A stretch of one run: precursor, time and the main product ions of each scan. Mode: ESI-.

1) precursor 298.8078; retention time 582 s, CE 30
strong (>30%): 126.904

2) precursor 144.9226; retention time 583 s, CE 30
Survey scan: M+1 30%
strong (>30%): 100.934

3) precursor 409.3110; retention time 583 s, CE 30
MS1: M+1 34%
strong (>30%): 409.312

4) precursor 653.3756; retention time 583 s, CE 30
strong (>30%): 653.375

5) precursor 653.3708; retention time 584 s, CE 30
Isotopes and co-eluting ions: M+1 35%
strong (>30%): 653.373

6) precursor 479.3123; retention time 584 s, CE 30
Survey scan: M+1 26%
strong (>30%): 311.296

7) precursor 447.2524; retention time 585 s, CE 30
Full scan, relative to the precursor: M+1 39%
strong (>30%): 279.233

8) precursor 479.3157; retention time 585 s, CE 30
strong (>30%): 311.297
medium (5-30%): 385.461

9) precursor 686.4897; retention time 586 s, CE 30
strong (>30%): 279.233 280.235

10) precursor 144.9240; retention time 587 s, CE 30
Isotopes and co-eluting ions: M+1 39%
strong (>30%): 100.934

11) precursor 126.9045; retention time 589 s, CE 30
strong (>30%): 126.905

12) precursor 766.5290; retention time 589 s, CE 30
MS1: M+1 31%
strong (>30%): 159.805 730.547 766.527

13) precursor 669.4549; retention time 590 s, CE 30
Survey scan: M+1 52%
strong (>30%): 152.994 255.231 391.226
medium (5-30%): 268.080

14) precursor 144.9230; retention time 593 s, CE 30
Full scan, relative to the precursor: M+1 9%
strong (>30%): 100.935

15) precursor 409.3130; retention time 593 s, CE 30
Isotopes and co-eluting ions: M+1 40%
strong (>30%): 409.312

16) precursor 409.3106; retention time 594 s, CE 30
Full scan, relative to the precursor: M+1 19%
strong (>30%): 409.313
medium (5-30%): 335.238
weak (<5%): 210.673

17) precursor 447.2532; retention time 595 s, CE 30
strong (>30%): 279.234

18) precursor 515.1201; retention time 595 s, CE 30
strong (>30%): 191.057

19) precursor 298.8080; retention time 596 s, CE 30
strong (>30%): 126.905

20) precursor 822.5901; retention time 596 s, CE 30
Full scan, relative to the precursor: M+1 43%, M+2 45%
strong (>30%): 382.329 786.612
medium (5-30%): 179.055 822.590

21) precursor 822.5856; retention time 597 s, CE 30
strong (>30%): 786.616
medium (5-30%): 101.025

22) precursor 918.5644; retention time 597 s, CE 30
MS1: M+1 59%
strong (>30%): 130.943

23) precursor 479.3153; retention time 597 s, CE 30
strong (>30%): 311.295

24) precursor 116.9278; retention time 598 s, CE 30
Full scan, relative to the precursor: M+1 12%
strong (>30%): 100.927

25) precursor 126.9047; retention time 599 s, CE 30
strong (>30%): 126.905

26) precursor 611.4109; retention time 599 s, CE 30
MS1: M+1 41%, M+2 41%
strong (>30%): 488.536

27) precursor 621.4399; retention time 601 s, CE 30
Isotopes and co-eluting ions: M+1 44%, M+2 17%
strong (>30%): 571.457

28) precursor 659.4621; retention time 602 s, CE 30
strong (>30%): 255.235 423.251

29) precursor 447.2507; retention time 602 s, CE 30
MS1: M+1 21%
strong (>30%): 279.234

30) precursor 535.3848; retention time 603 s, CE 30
strong (>30%): 355.719

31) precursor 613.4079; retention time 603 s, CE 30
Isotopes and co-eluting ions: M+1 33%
strong (>30%): 430.449 491.232

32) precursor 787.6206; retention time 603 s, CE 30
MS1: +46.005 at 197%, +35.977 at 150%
strong (>30%): 283.285 453.379

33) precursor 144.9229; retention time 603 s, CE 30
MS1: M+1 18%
strong (>30%): 100.933

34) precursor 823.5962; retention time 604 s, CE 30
strong (>30%): 787.618 823.586
medium (5-30%): 382.335 634.228

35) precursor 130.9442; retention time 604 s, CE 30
strong (>30%): 100.932

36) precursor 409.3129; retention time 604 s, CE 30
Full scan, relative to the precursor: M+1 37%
strong (>30%): 409.312
medium (5-30%): 335.239

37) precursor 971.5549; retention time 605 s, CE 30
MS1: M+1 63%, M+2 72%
strong (>30%): 971.551

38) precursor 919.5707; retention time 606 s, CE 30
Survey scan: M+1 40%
strong (>30%): 100.933 130.943 131.944

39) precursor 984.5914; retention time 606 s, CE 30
strong (>30%): 277.219 278.219

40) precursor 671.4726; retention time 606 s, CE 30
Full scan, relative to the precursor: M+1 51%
strong (>30%): 152.996 255.233 391.222

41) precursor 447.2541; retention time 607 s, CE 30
strong (>30%): 279.235

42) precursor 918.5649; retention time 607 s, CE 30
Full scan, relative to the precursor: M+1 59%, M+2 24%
strong (>30%): 100.933 130.944

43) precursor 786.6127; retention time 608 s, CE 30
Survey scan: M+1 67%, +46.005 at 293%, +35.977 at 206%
strong (>30%): 382.332 786.608

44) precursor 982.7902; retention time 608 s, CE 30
strong (>30%): 277.217 278.221 379.126 397.136 398.138 658.357
medium (5-30%): 235.084 380.129 415.148 657.350 675.358 676.367 936.581
weak (<5%): 416.154

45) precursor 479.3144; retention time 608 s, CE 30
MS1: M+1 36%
strong (>30%): 311.296

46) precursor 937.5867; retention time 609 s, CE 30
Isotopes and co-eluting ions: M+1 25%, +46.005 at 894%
strong (>30%): 277.220
medium (5-30%): 360.350

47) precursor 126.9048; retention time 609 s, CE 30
strong (>30%): 126.904

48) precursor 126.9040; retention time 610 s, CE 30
strong (>30%): 126.906

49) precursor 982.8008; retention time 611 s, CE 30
strong (>30%): 277.218 278.221 379.126 397.136 398.140 658.355
medium (5-30%): 125.024 161.045 380.130 415.144 657.350 675.361 676.362 936.582

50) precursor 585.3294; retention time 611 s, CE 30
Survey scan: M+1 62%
strong (>30%): 143.054 159.084

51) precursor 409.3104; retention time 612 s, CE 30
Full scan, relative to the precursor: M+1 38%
strong (>30%): 409.312
medium (5-30%): 335.240

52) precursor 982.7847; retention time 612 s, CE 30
strong (>30%): 277.217 278.221 379.125 397.136 398.140 657.350 658.355
medium (5-30%): 125.023 235.083 380.127 415.146 675.364 676.364 936.578

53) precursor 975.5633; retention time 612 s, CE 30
strong (>30%): 975.548

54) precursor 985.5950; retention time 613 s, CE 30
strong (>30%): 278.224
medium (5-30%): 253.879

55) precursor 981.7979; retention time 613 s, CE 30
strong (>30%): 277.217 379.124 397.136 657.349
medium (5-30%): 143.035 415.147 675.360 935.579
weak (<5%): 125.024 161.044 179.055 235.082 305.088 323.097

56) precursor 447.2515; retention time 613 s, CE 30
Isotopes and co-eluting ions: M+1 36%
strong (>30%): 279.234

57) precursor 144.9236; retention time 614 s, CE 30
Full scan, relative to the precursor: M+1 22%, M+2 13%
strong (>30%): 100.931

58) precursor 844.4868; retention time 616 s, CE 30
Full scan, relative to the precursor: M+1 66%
strong (>30%): 100.933 130.943
medium (5-30%): 117.623

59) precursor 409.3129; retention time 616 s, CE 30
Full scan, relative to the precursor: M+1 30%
strong (>30%): 409.314

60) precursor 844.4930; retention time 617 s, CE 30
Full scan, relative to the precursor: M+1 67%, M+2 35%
strong (>30%): 100.933 130.943

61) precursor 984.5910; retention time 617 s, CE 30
strong (>30%): 277.218 278.219 398.136 399.144

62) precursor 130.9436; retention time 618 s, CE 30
strong (>30%): 100.932

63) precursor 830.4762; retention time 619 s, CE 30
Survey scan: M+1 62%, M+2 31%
strong (>30%): 116.928

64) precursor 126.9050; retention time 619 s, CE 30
strong (>30%): 126.903

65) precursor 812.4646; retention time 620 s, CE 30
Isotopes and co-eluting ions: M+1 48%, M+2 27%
strong (>30%): 616.410 776.438 812.460
medium (5-30%): 198.967

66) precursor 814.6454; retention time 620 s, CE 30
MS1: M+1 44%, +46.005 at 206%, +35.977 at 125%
strong (>30%): 410.361

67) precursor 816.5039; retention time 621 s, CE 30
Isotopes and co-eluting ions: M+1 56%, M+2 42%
strong (>30%): 102.957

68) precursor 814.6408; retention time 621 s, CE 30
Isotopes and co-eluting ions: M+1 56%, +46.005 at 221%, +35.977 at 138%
strong (>30%): 179.056 814.640

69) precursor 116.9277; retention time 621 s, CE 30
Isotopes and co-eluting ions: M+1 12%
strong (>30%): 100.926

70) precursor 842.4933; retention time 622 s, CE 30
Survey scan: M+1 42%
strong (>30%): 128.950

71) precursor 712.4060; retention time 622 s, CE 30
strong (>30%): 532.474 550.487
medium (5-30%): 101.024 113.024 119.035 143.036 161.044 179.057 271.230
weak (<5%): 278.219 279.227 282.247 306.242

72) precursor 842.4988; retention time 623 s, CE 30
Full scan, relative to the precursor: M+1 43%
strong (>30%): 128.951
medium (5-30%): 130.943

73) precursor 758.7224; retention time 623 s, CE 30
strong (>30%): 532.474 712.539
medium (5-30%): 119.035 179.056 550.486
weak (<5%): 101.024 113.024 271.226

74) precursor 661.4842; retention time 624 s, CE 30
strong (>30%): 255.233

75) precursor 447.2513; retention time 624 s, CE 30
strong (>30%): 279.234

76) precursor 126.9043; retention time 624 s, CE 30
strong (>30%): 126.904

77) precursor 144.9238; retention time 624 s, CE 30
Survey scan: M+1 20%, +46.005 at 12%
strong (>30%): 100.933

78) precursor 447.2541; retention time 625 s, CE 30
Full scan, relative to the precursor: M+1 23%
strong (>30%): 279.232

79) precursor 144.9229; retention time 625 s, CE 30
strong (>30%): 100.932

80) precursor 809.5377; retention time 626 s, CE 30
strong (>30%): 379.282

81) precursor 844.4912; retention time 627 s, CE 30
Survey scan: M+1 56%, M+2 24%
strong (>30%): 100.933 130.944

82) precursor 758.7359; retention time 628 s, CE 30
strong (>30%): 532.475 712.538
medium (5-30%): 119.034 179.056 550.485
weak (<5%): 101.024 113.024

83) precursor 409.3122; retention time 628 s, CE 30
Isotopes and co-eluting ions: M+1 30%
strong (>30%): 409.312

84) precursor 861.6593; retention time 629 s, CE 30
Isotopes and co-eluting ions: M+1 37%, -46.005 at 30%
strong (>30%): 815.646
medium (5-30%): 410.365 411.369 467.636

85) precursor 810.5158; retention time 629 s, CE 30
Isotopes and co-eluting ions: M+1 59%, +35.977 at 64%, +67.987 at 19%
strong (>30%): 382.366 542.133

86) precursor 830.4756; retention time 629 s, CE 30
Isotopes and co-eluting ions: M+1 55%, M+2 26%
strong (>30%): 116.928

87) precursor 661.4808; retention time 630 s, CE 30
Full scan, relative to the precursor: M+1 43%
strong (>30%): 255.234

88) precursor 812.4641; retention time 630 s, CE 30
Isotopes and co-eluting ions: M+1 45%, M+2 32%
strong (>30%): 776.446 812.467

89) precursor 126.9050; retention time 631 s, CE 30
strong (>30%): 126.904

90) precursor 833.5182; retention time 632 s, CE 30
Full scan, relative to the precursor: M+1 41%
strong (>30%): 833.519

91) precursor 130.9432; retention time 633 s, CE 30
strong (>30%): 100.933

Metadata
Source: Ipomoea batatas
Instrument: Shimadzu LCMS-9030
Sample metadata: material: leaves; strain: Atacama; method: reversed-phase C18, negative mode, Shimadzu LCMS-9030 qTOF; extract: 80% methanol; number: 4
Data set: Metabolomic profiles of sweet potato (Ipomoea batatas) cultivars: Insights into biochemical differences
